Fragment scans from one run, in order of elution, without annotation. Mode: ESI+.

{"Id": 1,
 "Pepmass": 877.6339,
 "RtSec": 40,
 "peakList": {"162.051": 100.0, "697.720": 95.7, "203.052": 93.7, "741.773": 56.8, "280.093": 48.0, "697.643": 47.5, "741.654": 47.3, "625.961": 43.5, "287.990": 43.3, "571.770": 43.0, "697.760": 41.3, "683.716": 40.9, "697.668": 39.8, "741.600": 39.5, "629.818": 39.3, "216.919": 38.4, "160.035": 36.7, "741.722": 36.3, "673.719": 36.1, "164.032": 35.3, "507.824": 35.3, "503.860": 35.1}}

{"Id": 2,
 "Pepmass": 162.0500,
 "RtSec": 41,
 "peakList": {"103.040": 100.0, "85.031": 96.8, "60.083": 76.0, "102.091": 64.4, "58.068": 54.6, "162.053": 33.5, "57.037": 23.5, "59.076": 23.3, "103.938": 4.7, "103.071": 2.1, "61.050": 1.6}}

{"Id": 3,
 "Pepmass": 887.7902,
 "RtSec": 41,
 "peakList": {"250.085": 100.0, "203.054": 80.4, "797.947": 79.7, "797.893": 73.1, "798.008": 73.1, "707.896": 71.9, "249.058": 63.8, "362.949": 62.7, "683.878": 55.3, "707.973": 53.2, "134.036": 39.5, "348.045": 39.5, "266.081": 38.3, "162.052": 37.4, "266.068": 34.5, "707.831": 34.4, "346.038": 32.8, "135.001": 32.8, "210.052": 30.7, "250.075": 29.7, "149.023": 28.7, "226.047": 28.3}}

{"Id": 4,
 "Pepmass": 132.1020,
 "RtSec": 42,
 "peakList": {"86.098": 100.0, "69.073": 75.9, "56.053": 37.2, "57.060": 28.7, "55.057": 8.4, "58.068": 7.5, "90.057": 4.6, "70.068": 4.1, "55.021": 3.6, "73.067": 3.0, "67.057": 2.9, "59.051": 2.4, "132.101": 2.2, "117.057": 2.2, "87.028": 1.9, "53.041": 1.7, "87.062": 1.7, "57.024": 1.6, "69.035": 1.6, "86.870": 1.4, "87.103": 1.4, "87.081": 1.3}}

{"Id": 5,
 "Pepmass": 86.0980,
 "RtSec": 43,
 "peakList": {"56.053": 100.0, "57.061": 42.1, "70.066": 11.9, "86.098": 9.3, "69.070": 4.2, "70.091": 1.8, "53.007": 1.3, "58.067": 1.3, "54.038": 1.1, "56.084": 1.1, "57.005": 1.0, "55.894": 1.0}}

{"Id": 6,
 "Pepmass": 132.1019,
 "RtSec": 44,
 "peakList": {"86.099": 100.0, "69.073": 38.1, "90.057": 12.5, "56.052": 12.4, "57.061": 11.5, "55.058": 4.0, "58.069": 3.6, "70.068": 2.7, "132.099": 2.1, "55.021": 2.0, "87.057": 1.9, "86.948": 1.8, "86.977": 1.8, "117.060": 1.6, "115.056": 1.6, "72.058": 1.5, "69.047": 1.5, "57.046": 1.4, "86.061": 1.4, "73.030": 1.4, "87.100": 1.3, "53.040": 1.2}}

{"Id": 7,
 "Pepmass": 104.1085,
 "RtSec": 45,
 "peakList": {"58.068": 100.0, "60.085": 54.2, "104.110": 39.6, "59.075": 5.1, "56.052": 3.1, "60.908": 2.8, "57.894": 2.5, "61.015": 2.1, "58.903": 1.5, "58.927": 1.4, "60.060": 1.3, "58.896": 1.2}}

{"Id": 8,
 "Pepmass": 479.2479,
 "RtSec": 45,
 "peakList": {"479.250": 100.0, "421.234": 1.6, "135.005": 1.2, "241.033": 0.8, "407.219": 0.8, "191.040": 0.7, "421.258": 0.7}}

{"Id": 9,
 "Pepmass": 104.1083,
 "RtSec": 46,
 "peakList": {"58.068": 100.0, "60.084": 77.0, "104.108": 66.7, "59.076": 7.2, "61.012": 6.0, "56.054": 4.3, "59.043": 1.9, "57.891": 1.7, "61.081": 1.5, "60.955": 1.5, "59.004": 1.1}}

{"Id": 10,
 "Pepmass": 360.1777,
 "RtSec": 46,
 "peakList": {"360.177": 100.0, "214.008": 9.2, "184.984": 6.2, "176.054": 2.0, "302.137": 2.0, "135.007": 1.5, "86.102": 1.4, "136.004": 1.1, "192.019": 1.1, "80.952": 1.0}}

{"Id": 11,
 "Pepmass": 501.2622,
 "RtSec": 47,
 "peakList": {"501.260": 100.0, "203.055": 4.6, "135.002": 3.3, "320.983": 2.7, "213.994": 1.8, "149.020": 1.7, "176.059": 0.8, "203.018": 0.8, "292.976": 0.6, "499.691": 0.6, "247.017": 0.6, "191.079": 0.6}}

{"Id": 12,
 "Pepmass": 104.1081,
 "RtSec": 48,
 "peakList": {"58.068": 100.0, "60.084": 66.4, "104.108": 44.1, "59.074": 7.2, "57.894": 3.1, "56.051": 1.8, "59.906": 1.7, "61.014": 1.7, "59.012": 1.2, "59.978": 1.1}}

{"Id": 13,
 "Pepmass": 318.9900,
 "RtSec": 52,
 "peakList": {"203.052": 100.0, "135.003": 60.2, "80.949": 40.4, "149.020": 36.9, "138.906": 25.0, "203.013": 14.9, "82.946": 11.3, "261.145": 9.7, "154.967": 8.6, "81.095": 5.8, "204.768": 4.9, "62.982": 4.5, "142.979": 4.1, "194.959": 3.6, "104.993": 2.6, "137.869": 2.0, "141.982": 1.0, "140.905": 1.0}}

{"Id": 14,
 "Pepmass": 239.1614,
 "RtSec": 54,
 "peakList": {"239.165": 100.0, "221.090": 16.8, "107.098": 8.8, "135.001": 3.3}}

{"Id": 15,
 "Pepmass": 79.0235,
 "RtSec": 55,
 "peakList": {"64.000": 100.0, "79.023": 16.0, "62.992": 13.9, "61.014": 10.3, "64.973": 7.3, "62.022": 4.4, "59.970": 4.0, "64.172": 2.4, "63.808": 2.0, "64.152": 1.7, "64.257": 1.6, "64.357": 1.6, "65.041": 1.5, "65.104": 1.4, "50.044": 1.3, "65.422": 1.2, "64.786": 1.2, "64.727": 1.2, "64.718": 1.1, "64.130": 1.1, "63.156": 1.1, "63.167": 1.1}}

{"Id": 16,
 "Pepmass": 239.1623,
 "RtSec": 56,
 "peakList": {"239.162": 100.0, "129.072": 5.2}}

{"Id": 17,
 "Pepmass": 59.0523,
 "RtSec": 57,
 "peakList": {"59.051": 100.0, "53.015": 4.9}}

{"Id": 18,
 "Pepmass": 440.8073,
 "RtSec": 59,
 "peakList": {"149.019": 100.0, "264.936": 18.6, "266.932": 17.5, "135.003": 15.8, "80.949": 13.2, "322.895": 10.0, "324.897": 9.0, "206.976": 8.2, "208.933": 6.2, "82.948": 5.8, "261.024": 5.7, "150.977": 5.5, "208.975": 4.7, "256.821": 4.7, "226.061": 3.7, "206.891": 3.5, "62.984": 3.4, "198.859": 3.2, "260.821": 2.9, "207.019": 2.8, "152.015": 2.7, "150.127": 2.7}}

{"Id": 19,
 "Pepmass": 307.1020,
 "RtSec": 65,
 "peakList": {"203.053": 100.0, "191.078": 17.9, "191.038": 11.4, "249.067": 7.6, "127.038": 4.6, "180.895": 2.8, "100.995": 2.4, "176.057": 2.3, "135.004": 1.6, "134.033": 1.6, "203.016": 1.5, "203.083": 1.5, "176.068": 1.4, "164.930": 1.3, "143.024": 1.2, "98.977": 1.0}}

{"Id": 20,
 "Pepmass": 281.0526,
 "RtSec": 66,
 "peakList": {"281.049": 100.0, "248.990": 91.3, "265.037": 64.0, "150.031": 45.9, "164.994": 36.7, "203.059": 35.6, "151.032": 35.1, "222.020": 32.7, "265.011": 29.1, "184.979": 27.2, "96.920": 24.6, "221.017": 21.2, "205.013": 20.5, "122.031": 15.8, "179.002": 14.3, "150.022": 13.1, "149.022": 13.1, "164.922": 11.5, "101.005": 10.8, "73.044": 9.2, "123.033": 7.9, "191.009": 4.9}}

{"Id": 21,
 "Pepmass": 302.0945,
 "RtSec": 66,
 "peakList": {"176.066": 100.0, "149.020": 16.0, "62.983": 1.9}}

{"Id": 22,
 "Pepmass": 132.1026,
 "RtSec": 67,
 "peakList": {"86.098": 100.0, "69.072": 35.8, "56.052": 14.7, "57.060": 10.9, "58.067": 4.5, "90.058": 4.2, "86.870": 2.8, "55.057": 2.2, "67.056": 2.1, "73.065": 1.9, "86.063": 1.9, "87.100": 1.5, "71.071": 1.2, "86.910": 1.2, "55.020": 1.2, "68.052": 1.1, "86.955": 1.0}}

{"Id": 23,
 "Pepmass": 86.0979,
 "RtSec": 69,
 "peakList": {"56.053": 100.0, "57.060": 47.6, "70.067": 14.8, "69.071": 4.6, "86.099": 2.6, "58.067": 2.1}}

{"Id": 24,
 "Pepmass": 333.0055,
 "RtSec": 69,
 "peakList": {"149.020": 100.0, "275.057": 10.0, "104.992": 7.4, "275.042": 5.4, "198.988": 4.6, "164.924": 3.1, "156.947": 3.0, "62.981": 2.9, "170.938": 2.1, "126.980": 1.8}}

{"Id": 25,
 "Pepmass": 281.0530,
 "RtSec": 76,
 "peakList": {"281.052": 100.0, "265.017": 85.6, "248.993": 62.8, "151.030": 57.6, "150.025": 48.3, "149.023": 41.6, "164.920": 28.7, "205.016": 27.4, "184.977": 18.8, "191.001": 17.7, "207.034": 16.9, "174.972": 14.1, "266.976": 13.9, "266.720": 13.9, "265.038": 13.9, "114.946": 9.1, "149.041": 7.8, "80.946": 7.7, "167.966": 5.5, "73.051": 5.5, "137.095": 5.0, "55.062": 4.7}}

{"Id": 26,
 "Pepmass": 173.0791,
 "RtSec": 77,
 "peakList": {"173.077": 100.0, "90.907": 30.6, "90.901": 22.9, "131.927": 11.1, "68.981": 8.0, "127.056": 7.2, "86.093": 6.0, "103.041": 3.3, "67.054": 2.6}}

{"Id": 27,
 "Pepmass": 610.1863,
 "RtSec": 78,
 "peakList": {"355.070": 100.0, "610.188": 72.3, "267.000": 36.4, "281.051": 30.4, "221.086": 26.6, "400.987": 18.2, "147.066": 7.1, "415.033": 6.7, "326.965": 6.2, "371.097": 5.3, "265.015": 5.1, "73.049": 4.5, "384.952": 4.0, "207.036": 3.2, "577.124": 2.9, "285.009": 1.9, "203.052": 1.8, "339.036": 1.8, "256.826": 1.6, "489.046": 1.5, "356.073": 1.4, "214.004": 1.4}}

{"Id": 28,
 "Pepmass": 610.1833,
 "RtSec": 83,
 "peakList": {"355.071": 100.0, "610.184": 47.2, "267.000": 33.3, "281.053": 29.6, "221.084": 22.6, "400.987": 20.2, "326.971": 8.4, "415.037": 7.2, "147.066": 6.6, "73.048": 4.4, "265.021": 3.4, "489.070": 2.7, "489.056": 2.6, "384.956": 2.4, "207.036": 2.2, "285.008": 2.2, "577.135": 2.0, "282.060": 1.8, "239.099": 1.7, "355.362": 1.7, "250.970": 1.6, "415.064": 1.5}}

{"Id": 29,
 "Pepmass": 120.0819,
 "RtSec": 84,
 "peakList": {"77.041": 100.0, "103.055": 76.1, "120.081": 35.5, "91.056": 35.2, "51.026": 29.6, "65.041": 14.6, "50.018": 8.4, "118.068": 6.2, "102.047": 5.9, "56.053": 5.0, "53.043": 4.7, "93.073": 4.1, "63.023": 3.4, "78.085": 3.2, "74.064": 2.8, "80.052": 2.3, "104.052": 2.3, "92.061": 2.2, "92.049": 2.1, "117.065": 1.6, "78.048": 1.5, "77.885": 1.5}}

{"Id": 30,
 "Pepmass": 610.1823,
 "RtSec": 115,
 "peakList": {"355.072": 100.0, "610.186": 59.4, "267.000": 34.4, "281.051": 27.6, "221.085": 21.9, "400.988": 15.7, "415.038": 10.6, "326.972": 7.3, "73.049": 5.4, "147.066": 5.2, "577.124": 4.6, "371.105": 2.8, "489.058": 2.5, "265.021": 2.5, "250.968": 2.0, "341.019": 1.7, "207.033": 1.6, "285.012": 1.4, "384.954": 1.4, "355.841": 1.4, "357.021": 1.2, "593.380": 1.1}}

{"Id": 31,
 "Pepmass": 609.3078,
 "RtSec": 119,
 "peakList": {"609.307": 100.0, "592.355": 12.1, "133.087": 4.7, "89.060": 3.7, "177.109": 3.0, "355.068": 2.7, "548.316": 2.2, "227.078": 0.9, "205.101": 0.9, "592.427": 0.8, "134.091": 0.7, "223.084": 0.7}}

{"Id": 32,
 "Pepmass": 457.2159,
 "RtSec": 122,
 "peakList": {"188.071": 100.0, "205.097": 37.1, "146.061": 28.6, "144.081": 5.7, "159.092": 4.1, "118.066": 4.0, "253.134": 3.9, "170.059": 3.4, "132.081": 2.8, "133.087": 2.7, "143.073": 2.2, "207.132": 2.2, "142.066": 2.1, "89.061": 1.7, "189.074": 1.7, "188.100": 1.5, "188.867": 1.3, "189.009": 1.3, "235.120": 1.1}}

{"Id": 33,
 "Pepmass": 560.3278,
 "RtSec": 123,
 "peakList": {"543.301": 100.0, "133.084": 37.5, "188.072": 36.2, "543.280": 26.5, "499.275": 23.2, "89.062": 21.6, "205.103": 20.5, "287.151": 20.1, "155.070": 18.5, "177.109": 16.4, "349.202": 13.9, "525.307": 11.3, "455.235": 10.5, "146.059": 9.6, "189.072": 9.5, "455.260": 8.4, "199.098": 8.4, "111.048": 8.3, "283.176": 8.3, "437.221": 8.3, "305.152": 6.9, "131.070": 6.8}}

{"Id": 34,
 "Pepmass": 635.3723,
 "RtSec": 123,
 "peakList": {"431.157": 100.0, "414.131": 22.8, "227.074": 10.8, "133.088": 10.7, "89.061": 9.9, "370.147": 9.7, "397.109": 6.9, "283.054": 6.6, "287.157": 6.1, "626.862": 5.5, "188.069": 5.2, "431.231": 4.6, "177.112": 4.4, "431.074": 4.0, "618.362": 3.9, "205.097": 3.6, "618.339": 3.5, "300.080": 3.3, "419.235": 3.2, "414.096": 3.2, "285.141": 3.2, "370.127": 2.7}}

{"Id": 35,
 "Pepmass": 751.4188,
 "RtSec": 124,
 "peakList": {"547.334": 100.0, "751.422": 49.0, "188.070": 37.7, "205.095": 17.5, "133.086": 9.3, "177.111": 8.5, "146.061": 6.5, "89.060": 6.1, "189.074": 5.2, "503.297": 5.1, "309.197": 3.8, "221.137": 3.4, "529.198": 2.9, "548.186": 2.2, "547.833": 2.2, "371.231": 1.8, "353.206": 1.8, "206.107": 1.7, "415.245": 1.6, "397.240": 1.6, "118.068": 1.5, "549.015": 1.5}}

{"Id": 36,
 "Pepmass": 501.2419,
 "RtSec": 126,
 "peakList": {"188.071": 100.0, "205.097": 39.4, "146.060": 24.4, "297.155": 16.5, "133.085": 7.7, "89.060": 5.2, "251.146": 4.3, "159.091": 3.8, "144.079": 3.4, "177.112": 3.3, "170.058": 3.1, "118.066": 3.0, "132.078": 2.8, "195.123": 2.5, "243.121": 2.4, "175.096": 2.2, "296.989": 2.2, "103.041": 2.2, "87.046": 2.0, "155.072": 1.8, "259.014": 1.8, "189.215": 1.6}}

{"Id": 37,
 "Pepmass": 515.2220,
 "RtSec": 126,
 "peakList": {"188.071": 100.0, "205.098": 38.5, "146.062": 29.7, "118.064": 12.3, "133.089": 12.2, "455.077": 10.0, "144.081": 8.4, "311.117": 5.5, "189.127": 5.4, "497.263": 5.2, "159.083": 4.9, "243.043": 4.9, "393.206": 4.6, "177.114": 4.2, "161.071": 4.0, "132.081": 3.6, "455.132": 3.3, "160.099": 3.0, "89.055": 2.9, "143.070": 2.8, "189.071": 2.1, "170.056": 2.0}}

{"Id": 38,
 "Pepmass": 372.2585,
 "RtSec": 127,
 "peakList": {"327.203": 100.0, "89.062": 54.4, "133.085": 51.1, "177.116": 23.9, "147.064": 12.6, "59.051": 11.9, "191.133": 10.7, "103.040": 10.5, "266.994": 10.2, "147.100": 10.1, "133.099": 9.0, "103.079": 8.4, "239.150": 8.0, "356.076": 7.8, "355.232": 7.8, "134.092": 7.3, "87.049": 6.3, "131.069": 5.9, "151.103": 5.7, "297.208": 5.4, "161.043": 5.3, "284.174": 5.2}}

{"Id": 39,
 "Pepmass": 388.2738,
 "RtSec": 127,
 "peakList": {"371.230": 100.0, "133.085": 53.9, "89.061": 46.9, "177.112": 22.0, "327.204": 7.1, "221.139": 6.8, "283.174": 6.0, "87.045": 3.7, "265.164": 2.5, "239.149": 2.4, "175.097": 2.0, "372.992": 1.9, "131.070": 1.8, "372.958": 1.7, "177.132": 1.7, "371.651": 1.5, "107.070": 1.3, "373.946": 1.1, "73.065": 1.1, "195.125": 1.1, "134.084": 1.1}}

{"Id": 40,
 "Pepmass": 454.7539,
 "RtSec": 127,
 "peakList": {"393.217": 100.0, "446.751": 90.6, "349.181": 87.0, "412.253": 43.5, "437.244": 41.8, "433.204": 41.6, "454.754": 39.6, "177.112": 38.0, "446.248": 36.2, "347.174": 31.9, "133.087": 31.5, "89.060": 25.9, "389.188": 22.5, "111.044": 18.1, "217.098": 16.8, "305.162": 15.0, "87.043": 13.3, "99.048": 11.4, "173.074": 11.3, "321.113": 10.2, "203.045": 8.1}}

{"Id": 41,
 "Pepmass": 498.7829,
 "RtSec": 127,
 "peakList": {"490.270": 100.0, "393.209": 92.5, "349.183": 59.9, "261.129": 46.3, "437.240": 41.7, "89.060": 36.0, "481.288": 26.8, "477.235": 22.3, "459.224": 21.8, "481.248": 20.9, "417.189": 19.4, "305.158": 19.3, "133.086": 18.8, "243.118": 14.8, "173.077": 12.5, "490.757": 12.0, "155.071": 11.0, "498.781": 9.1, "217.104": 9.0, "479.239": 8.9}}

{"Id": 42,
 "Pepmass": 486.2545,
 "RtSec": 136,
 "peakList": {"469.229": 100.0, "451.226": 29.6, "133.085": 29.4, "319.144": 18.3, "89.062": 14.6, "363.167": 13.3, "87.045": 12.7, "103.041": 12.6, "231.084": 11.8, "111.044": 11.3, "275.114": 10.9, "319.125": 10.3, "261.129": 8.0, "103.074": 7.5, "147.065": 7.5, "99.047": 7.3, "425.224": 6.8, "187.064": 6.7, "155.076": 6.6, "367.201": 6.3, "209.107": 5.9, "273.136": 5.4}}

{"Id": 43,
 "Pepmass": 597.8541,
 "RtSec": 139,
 "peakList": {"133.085": 100.0, "89.059": 48.3, "589.341": 39.8, "283.173": 38.6, "177.114": 35.6, "415.250": 30.0, "371.237": 28.4, "239.146": 19.0, "87.042": 18.3, "393.207": 16.2, "597.852": 16.0, "287.150": 13.9, "397.239": 13.1, "316.172": 11.7, "134.093": 11.4, "95.060": 11.2, "281.051": 11.0, "269.146": 10.8, "195.129": 10.3, "213.076": 9.6, "355.857": 9.3, "265.162": 8.0}}

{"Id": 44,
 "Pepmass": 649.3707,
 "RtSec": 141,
 "peakList": {"649.375": 100.0, "632.355": 46.7, "133.086": 15.5, "89.060": 7.7, "177.112": 7.2, "463.250": 3.5, "331.179": 3.4, "155.069": 3.2, "221.135": 3.1, "499.254": 2.9, "87.046": 2.7, "375.204": 2.7, "261.138": 2.6, "283.177": 2.5, "327.198": 2.4, "111.044": 2.4, "588.333": 2.4, "544.316": 2.3, "640.869": 2.2, "134.088": 2.1, "631.861": 2.0, "640.340": 1.9}}

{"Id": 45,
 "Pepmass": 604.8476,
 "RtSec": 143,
 "peakList": {"588.330": 100.0, "587.329": 41.9, "133.086": 18.9, "89.061": 12.2, "155.071": 9.1, "177.112": 8.6, "544.310": 5.2, "604.846": 5.1, "305.162": 4.7, "596.333": 4.6, "499.279": 4.4, "173.082": 4.4, "287.147": 4.2, "199.096": 3.9, "590.420": 3.6, "261.137": 3.5, "134.090": 3.4, "438.244": 3.3, "283.180": 3.3, "111.046": 3.0, "415.256": 2.9, "588.708": 2.9}}

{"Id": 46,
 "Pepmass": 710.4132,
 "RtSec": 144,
 "peakList": {"693.391": 100.0, "710.417": 68.7, "133.086": 10.7, "177.112": 5.1, "89.060": 4.6, "287.147": 4.4, "675.381": 4.3, "243.121": 4.2, "331.173": 3.2, "375.207": 2.9, "199.097": 2.8, "155.070": 2.7, "327.197": 2.4, "415.254": 2.2, "283.177": 2.1, "195.123": 2.0, "693.878": 1.9, "649.358": 1.8, "175.095": 1.8, "694.067": 1.8, "111.044": 1.7, "499.271": 1.5}}

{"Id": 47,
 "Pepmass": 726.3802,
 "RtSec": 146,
 "peakList": {"709.379": 100.0, "691.371": 54.0, "717.894": 46.6, "609.319": 35.9, "133.086": 29.9, "177.112": 26.2, "89.060": 18.2, "481.251": 12.7, "393.195": 12.2, "287.153": 10.7, "525.285": 10.4, "569.309": 10.4, "613.352": 9.9, "673.352": 9.9, "305.156": 9.8, "718.361": 9.7, "657.374": 9.3, "614.346": 9.0, "482.258": 8.8, "349.180": 8.5, "525.257": 8.3, "410.200": 7.7}}

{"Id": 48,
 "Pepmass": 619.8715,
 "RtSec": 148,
 "peakList": {"133.086": 100.0, "89.058": 92.2, "611.360": 78.5, "619.869": 74.2, "177.110": 47.8, "327.193": 30.9, "611.849": 27.1, "375.202": 26.9, "283.175": 24.6, "243.123": 23.5, "221.138": 21.7, "239.148": 21.7, "419.223": 20.5, "131.070": 18.2, "87.044": 18.1, "155.068": 18.0, "195.124": 17.7, "331.181": 17.1, "415.253": 16.4, "463.262": 15.6, "219.124": 15.4, "590.335": 15.2}}

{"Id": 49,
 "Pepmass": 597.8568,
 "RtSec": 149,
 "peakList": {"133.087": 100.0, "589.349": 86.7, "597.852": 76.0, "89.062": 74.2, "177.111": 38.4, "589.847": 26.6, "243.123": 21.5, "283.178": 19.7, "331.179": 18.5, "155.071": 18.5, "415.259": 17.7, "463.265": 17.6, "567.840": 16.4, "199.095": 16.4, "111.044": 16.2, "239.147": 16.1, "507.275": 15.6, "567.328": 14.5, "195.124": 14.5, "327.201": 14.4, "371.229": 12.2, "419.242": 11.8}}

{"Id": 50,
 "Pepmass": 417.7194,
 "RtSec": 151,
 "peakList": {"393.214": 100.0, "261.131": 89.3, "89.062": 73.4, "393.204": 30.2, "133.086": 29.6, "305.158": 29.0, "349.191": 28.2, "409.203": 24.4, "407.211": 24.4, "359.175": 22.9, "349.170": 22.6, "217.107": 22.2, "233.078": 18.4, "231.105": 18.4, "224.088": 18.1, "394.201": 18.0, "373.173": 17.5}}

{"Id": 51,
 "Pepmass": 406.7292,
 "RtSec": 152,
 "peakList": {"89.062": 100.0, "133.087": 92.1, "177.111": 46.3, "371.232": 32.7, "87.045": 27.0, "283.184": 23.4, "163.011": 17.7, "73.032": 17.4, "327.194": 16.8, "125.053": 15.6, "111.045": 15.5, "169.052": 12.0, "90.065": 12.0, "141.054": 11.9, "195.128": 10.8, "283.169": 10.7, "95.053": 10.5, "85.027": 10.0, "243.134": 9.6, "231.120": 9.4, "221.132": 9.2, "103.046": 8.6}}

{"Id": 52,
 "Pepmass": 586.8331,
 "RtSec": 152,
 "peakList": {"578.319": 100.0, "481.261": 84.0, "437.234": 64.2, "393.212": 59.4, "305.159": 37.3, "133.086": 35.4, "525.293": 34.5, "349.183": 33.3, "261.132": 32.9, "89.060": 32.2, "477.224": 18.8, "433.205": 18.5, "578.825": 16.9, "459.217": 16.3, "177.110": 16.2, "435.237": 14.9, "217.108": 12.4, "243.120": 12.3, "525.269": 12.0, "569.301": 11.2, "484.242": 10.3, "579.301": 9.2}}

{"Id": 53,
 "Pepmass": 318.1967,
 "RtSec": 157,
 "peakList": {"89.062": 100.0, "133.086": 48.4, "73.030": 41.6, "80.055": 16.9, "177.113": 15.1, "102.070": 12.2, "124.080": 10.1, "144.037": 9.8, "87.047": 9.5, "58.044": 9.2, "71.049": 8.2, "131.073": 3.8, "74.031": 2.9, "59.053": 2.9, "155.099": 2.3, "90.066": 2.1, "89.963": 1.1}}

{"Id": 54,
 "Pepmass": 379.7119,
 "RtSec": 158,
 "peakList": {"89.062": 100.0, "347.172": 79.8, "331.172": 62.5, "133.087": 60.8, "305.170": 48.9, "349.188": 39.4, "303.141": 38.1, "69.036": 35.9, "87.045": 27.9, "177.112": 26.7, "287.150": 26.1, "261.135": 26.1, "305.154": 25.3, "99.045": 23.2, "375.197": 22.7, "217.106": 22.6, "349.176": 21.7, "90.065": 16.8, "288.173": 16.7}}

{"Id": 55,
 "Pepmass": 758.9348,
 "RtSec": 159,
 "peakList": {"758.929": 100.0, "133.088": 35.3, "89.061": 20.0, "655.844": 19.6, "177.118": 12.9, "327.200": 12.0, "750.441": 12.0, "177.106": 11.3, "656.374": 11.2, "415.250": 11.1, "155.068": 10.9, "419.221": 10.4, "375.188": 9.9, "656.341": 9.4, "221.136": 9.4, "551.293": 8.6, "87.046": 8.3, "476.293": 8.0, "239.149": 7.9, "459.306": 7.8, "653.341": 7.5, "595.314": 7.1}}

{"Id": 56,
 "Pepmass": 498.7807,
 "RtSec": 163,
 "peakList": {"393.212": 100.0, "437.233": 82.9, "490.272": 75.1, "481.264": 61.1, "305.159": 56.6, "349.185": 56.6, "133.086": 47.5, "89.061": 40.9, "261.130": 30.5, "217.107": 25.3, "461.232": 21.5, "177.111": 20.9, "327.201": 19.4, "477.229": 19.0, "476.749": 17.7, "477.263": 15.6, "459.235": 14.4, "415.199": 12.6, "327.142": 12.0, "481.232": 11.7, "417.220": 11.7, "438.236": 11.0}}

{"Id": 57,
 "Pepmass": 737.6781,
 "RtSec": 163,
 "peakList": {"675.010": 100.0, "675.349": 32.6, "720.409": 24.5, "675.679": 9.8, "129.102": 6.9, "133.086": 6.7, "631.320": 3.8, "177.110": 3.7, "544.217": 3.6, "669.002": 3.2, "226.119": 3.0, "737.682": 2.8, "672.878": 2.7, "213.085": 2.5, "606.316": 2.5, "89.061": 2.5, "221.140": 2.2, "585.238": 2.0, "729.399": 2.0, "640.245": 2.0, "716.278": 2.0, "677.819": 2.0}}

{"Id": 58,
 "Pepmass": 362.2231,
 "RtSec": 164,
 "peakList": {"89.061": 100.0, "133.087": 57.6, "73.031": 34.4, "177.113": 20.2, "102.069": 15.8, "80.056": 13.6, "87.047": 10.5, "58.045": 10.4, "151.075": 7.7, "231.038": 6.6, "231.025": 5.7, "124.082": 5.5, "221.136": 4.9, "134.091": 4.7, "199.127": 4.4, "131.070": 3.6, "89.976": 3.5, "71.049": 3.5, "155.101": 3.4, "247.131": 3.3, "90.065": 3.3, "146.095": 2.7}}

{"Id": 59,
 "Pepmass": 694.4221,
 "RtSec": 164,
 "peakList": {"685.909": 100.0, "694.423": 76.4, "677.394": 63.5, "133.086": 48.8, "686.413": 36.5, "89.061": 34.1, "177.112": 23.7, "677.897": 23.7, "283.175": 11.9, "327.201": 11.6, "415.251": 10.5, "239.150": 9.6, "371.229": 9.4, "419.225": 9.3, "331.177": 9.1, "664.399": 8.4, "655.878": 8.3, "375.203": 8.1, "463.257": 7.4, "459.280": 7.2, "221.138": 7.1, "155.071": 6.2}}

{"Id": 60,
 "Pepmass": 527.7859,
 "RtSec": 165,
 "peakList": {"481.260": 100.0, "437.238": 94.0, "519.276": 81.2, "521.259": 61.1, "349.185": 55.4, "133.087": 52.4, "89.060": 52.0, "525.291": 50.2, "525.273": 31.1, "393.221": 30.8, "393.204": 30.8, "519.788": 28.1, "459.233": 26.4, "217.102": 24.0, "305.157": 23.9, "337.097": 18.1, "111.043": 16.9}}

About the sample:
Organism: Homo sapiens
Mass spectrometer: Q-Tof Premier
Study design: Serum metabolomics of human samples analysed by LC-MS on a Q-Tof Premier.
Sample: material: serum; method: Q-Tof Premier
Study: serum metabolomics
MassIVE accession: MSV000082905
